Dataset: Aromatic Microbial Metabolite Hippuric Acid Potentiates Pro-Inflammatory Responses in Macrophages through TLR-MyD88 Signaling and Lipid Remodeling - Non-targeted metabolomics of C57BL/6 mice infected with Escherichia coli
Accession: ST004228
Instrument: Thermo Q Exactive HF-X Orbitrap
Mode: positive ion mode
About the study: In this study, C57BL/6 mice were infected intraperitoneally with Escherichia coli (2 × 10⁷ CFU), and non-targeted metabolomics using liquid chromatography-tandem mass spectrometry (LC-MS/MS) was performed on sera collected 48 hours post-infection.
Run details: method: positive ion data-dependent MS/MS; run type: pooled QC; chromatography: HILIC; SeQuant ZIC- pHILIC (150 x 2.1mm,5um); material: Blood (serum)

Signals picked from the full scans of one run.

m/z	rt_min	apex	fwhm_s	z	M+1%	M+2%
79.0432	9.46	1.5e6	9	-	-	-
168.0441	9.46	7.4e5	8	-	-	-
185.1850	9.46	7.3e5	16	-	-	-
548.5842	9.46	3.9e5	8	-	-	-
176.1285	9.46	3.2e5	16	-	-	-
250.0513	9.46	3.1e5	7	-	-	-
122.0815	9.48	6.7e6	17	-	-	-
214.0913	9.48	5.0e6	26	1	7	-
88.0395	9.48	2.5e6	10	-	-	-
457.1692	9.48	6.9e5	8	1	17	-
178.0713	9.48	6.7e5	8	-	-	-
616.1777	9.48	5.3e5	52	1	40	-
110.0573	9.49	7.7e6	8	-	-	-
83.0606	9.49	1.6e6	15	-	-	-
212.1015	9.49	8.0e5	31	-	-	-
150.0764	9.49	7.2e5	9	-	-	-
117.0662	9.49	4.2e5	11	-	-	-
252.0730	9.49	3.7e5	8	-	-	-
214.0123	9.51	3.7e5	9	-	-	-
185.0425	9.51	3.2e5	7	-	-	-
226.0384	9.52	7.2e5	7	-	-	-
374.1450	9.52	6.7e5	9	1	27	-
119.0584	9.52	4.4e5	10	-	-	-
278.0639	9.52	4.0e5	6	-	-	-
145.0499	9.53	2.2e6	9	1	7	-
548.2502	9.53	1.2e6	7	-	-	-
195.0033	9.53	9.0e5	9	-	-	-
85.0286	9.53	7.8e5	8	-	-	-
164.0920	9.53	5.1e5	7	-	-	-
333.1407	9.53	5.0e5	7	-	-	-
173.0214	9.55	4.6e6	8	-	-	-
70.0652	9.55	7.1e5	5	-	-	-
163.0605	9.55	3.4e5	9	-	-	-
98.9844	9.56	2.7e6	9	-	-	-
84.0446	9.56	2.1e6	20	-	-	-
106.0865	9.56	1.7e6	13	-	-	-
140.0110	9.56	4.9e5	6	-	-	-
205.0823	9.57	7.3e6	5	-	-	-
134.0451	9.57	6.5e6	6	1	4	-
231.0979	9.57	4.8e5	11	-	-	-
130.0976	9.57	4.6e5	4	-	-	-
176.0933	9.57	3.5e5	10	-	-	-
198.0853	9.59	4.5e6	4	-	-	-
176.1069	9.59	1.9e6	11	1	11	-
176.0839	9.59	7.6e5	6	-	-	-
159.0818	9.59	6.0e5	10	-	-	-
159.0717	9.59	5.2e5	8	-	-	-
176.1116	9.59	4.5e5	10	-	-	-
176.1153	9.59	3.8e5	10	-	-	-
175.4241	9.59	3.8e5	5	-	-	-
118.0589	9.59	3.2e5	5	-	-	-
130.0502	9.60	6.0e6	6	-	-	-
176.0985	9.60	3.0e6	6	-	-	-
176.0973	9.60	1.3e6	7	-	-	-
138.0585	9.60	9.6e5	15	-	-	-
142.0503	9.60	4.8e5	11	-	-	-
205.0824	9.61	7.4e6	5	1	7	-
135.1019	9.61	6.7e6	22	-	-	-
70.0654	9.61	2.4e6	7	-	-	-
298.1014	9.61	1.4e6	7	1	11	-
141.0662	9.61	6.6e5	10	-	-	-
131.0819	9.61	5.7e5	7	-	-	-
360.1504	9.61	3.2e5	19	-	-	-
198.0854	9.62	5.8e6	6	1	9	-
351.1991	9.62	3.0e6	7	1	15	-
114.0553	9.62	2.9e6	10	-	-	-
195.1232	9.62	2.2e6	192	1	11	-
139.0556	9.62	1.8e6	15	-	-	-
214.0593	9.62	6.0e5	9	-	-	-
73.0650	9.62	6.0e5	158	-	-	-
387.1913	9.62	5.7e5	8	-	-	-
130.0979	9.62	5.6e5	7	-	-	-
158.0928	9.62	4.9e5	10	-	-	-
230.9915	9.62	4.8e5	14	-	-	-
332.1568	9.62	3.3e5	10	-	-	-
111.0443	9.62	3.2e5	27	-	-	-
482.2474	9.62	3.1e5	3	-	-	-
139.9882	9.62	3.0e5	28	-	-	-
116.0709	9.64	5.9e6	12	1	6	-
177.1005	9.64	4.3e6	10	1	6	3
115.0869	9.64	1.8e6	12	-	-	-
133.0975	9.64	1.5e6	10	-	-	-
160.0738	9.64	8.9e5	11	-	-	-
135.0421	9.64	7.5e5	14	-	-	-
200.1034	9.64	4.8e5	12	-	-	-
128.0821	9.64	4.7e5	8	-	-	-
59.0607	9.65	4.4e6	11	-	-	-
176.0990	9.65	2.6e6	11	-	-	-
88.1123	9.65	9.2e5	153	-	-	-
332.1932	9.65	4.9e5	6	-	-	-
176.7843	9.65	3.2e5	9	-	-	-
88.0759	9.67	5.5e6	3	-	-	-
305.1460	9.67	1.5e6	10	-	-	-
176.1231	9.67	7.2e5	9	-	-	-
117.0913	9.67	4.8e5	147	-	-	-
134.0451	9.68	5.9e6	8	-	-	-
419.3162	9.69	4.9e5	108	1	36	-
174.1129	9.69	3.2e5	91	-	-	-
254.0807	9.69	3.1e5	9	-	-	-
692.2711	9.71	5.0e5	4	-	-	-
683.6779	9.71	3.2e5	8	-	-	-
88.0760	9.72	5.7e6	6	-	-	-
171.1132	9.72	5.7e6	15	-	-	-
130.0503	9.72	5.0e6	24	-	-	-
239.1395	9.72	4.0e6	95	-	-	-
255.0649	9.72	1.1e6	8	-	-	-
735.7250	9.72	6.2e5	4	-	-	-
134.0815	9.73	6.7e5	9	-	-	-
726.4068	9.73	3.1e5	11	-	-	-
735.6003	9.75	4.1e5	8	-	-	-
692.5652	9.76	4.2e5	12	-	-	-
365.1059	9.76	3.5e5	14	-	-	-
122.0815	9.78	7.0e6	5	-	-	-
270.1010	9.78	5.5e5	9	1	27	-
212.0438	9.79	1.1e6	8	1	14	-
191.0667	9.79	9.0e5	8	-	-	-
241.0315	9.80	4.3e6	3	-	-	-
735.4131	9.80	5.3e5	12	-	-	-
277.1399	9.80	3.2e5	8	-	-	-
735.3496	9.82	3.1e5	9	-	-	-
59.0607	9.83	4.2e6	6	-	-	-
64.0161	9.83	4.8e5	24	-	-	-
692.1528	9.85	3.1e5	22	-	-	-
171.1132	9.86	5.9e6	24	-	-	-
194.0851	9.86	5.6e6	7	-	-	-
692.2114	9.86	5.2e5	3	-	-	-
692.4480	9.86	4.6e5	24	-	-	-
135.1019	9.88	6.3e6	68	-	-	-
263.0135	9.88	1.5e6	10	1	7	8
105.0743	9.88	1.1e6	83	1	10	-
692.3301	9.88	5.1e5	13	-	-	-
726.2820	9.88	3.2e5	9	-	-	-
175.0830	9.89	1.6e6	9	1	6	-
245.0387	9.89	4.8e5	10	-	-	-
735.6630	9.89	4.1e5	6	-	-	-
735.7251	9.89	3.9e5	9	-	-	-
249.0458	9.91	4.4e6	10	1	9	8
692.3891	9.91	5.2e5	17	-	-	-
271.0277	9.91	4.8e5	10	-	-	-
190.9931	9.91	3.0e5	9	-	-	-
234.0776	9.92	1.9e6	29	1	8	-
194.0851	9.93	5.7e6	3	-	-	-
59.0607	9.93	4.0e6	3	-	-	-
262.1039	9.93	3.5e6	9	1	9	-
123.0848	9.93	3.1e5	90	-	-	-
735.8515	9.95	4.2e5	7	-	-	-
278.1253	9.96	5.1e5	13	-	-	-
161.1289	9.98	1.9e6	11	1	6	-
164.0087	9.99	3.3e5	9	-	-	-
399.1452	10.01	4.6e5	7	-	-	-
449.0778	10.01	3.6e5	10	-	-	-
147.0768	10.02	7.6e6	5	-	-	-
203.0531	10.02	2.3e6	10	1	5	-
194.0851	10.04	6.3e6	5	-	-	-
59.0607	10.04	4.3e6	9	-	-	-
142.0268	10.04	2.4e6	11	-	-	-
314.1239	10.04	1.9e6	8	1	16	-
427.0960	10.05	7.4e6	11	1	13	7
164.0744	10.05	1.8e6	10	1	6	-
485.0113	10.05	1.6e6	14	-	-	-
370.0744	10.05	1.1e6	12	1	14	11
308.0916	10.05	3.4e5	65	-	-	-
212.0908	10.07	6.6e5	25	-	-	-
97.0287	10.08	3.1e5	11	-	-	-
483.0158	10.09	3.4e6	13	1	12	-
469.1068	10.09	3.5e5	8	-	-	-
194.0851	10.11	6.1e6	4	-	-	-
580.9932	10.11	4.5e5	9	-	-	-
425.9942	10.12	3.7e5	12	-	-	-
152.0710	10.12	3.2e5	10	-	-	-
198.0978	10.14	2.4e6	9	1	4	-
201.9843	10.14	9.5e5	10	-	-	-
416.8612	10.14	7.1e5	9	-	-	-
194.0851	10.15	6.2e6	7	-	-	-
336.8946	10.17	8.7e5	14	-	-	-
126.0917	10.17	5.8e5	16	-	-	-
438.8433	10.17	3.2e5	9	-	-	-
256.9283	10.18	5.9e5	21	-	-	-
358.8767	10.18	3.8e5	17	-	-	-
692.3300	10.18	3.2e5	7	-	-	-
139.1233	10.20	3.1e6	129	-	-	-
176.9717	10.20	1.8e6	37	-	-	-
116.1073	10.20	8.4e5	22	-	-	-
109.0288	10.21	4.6e5	10	-	-	-
143.1183	10.23	8.1e5	14	-	-	-
194.0850	10.28	5.5e6	16	-	-	-
278.9103	10.30	3.8e5	22	-	-	-
156.0772	10.31	2.2e6	26	1	6	-
276.1559	10.31	1.9e6	9	1	12	-
110.0716	10.31	5.8e5	28	-	-	-
59.0607	10.33	4.6e6	9	-	-	-
243.0269	10.38	4.1e5	9	-	-	-
149.0237	10.40	6.9e6	38	-	-	-
176.9620	10.40	9.1e5	39	-	-	-
61.0400	10.41	1.9e6	201	-	-	-
88.0760	10.43	5.5e6	74	-	-	-
59.0607	10.43	4.8e6	8	-	-	-
353.1348	10.49	6.9e5	10	-	-	-
290.1715	10.49	3.4e5	10	-	-	-
405.1623	10.50	8.5e5	8	1	19	-
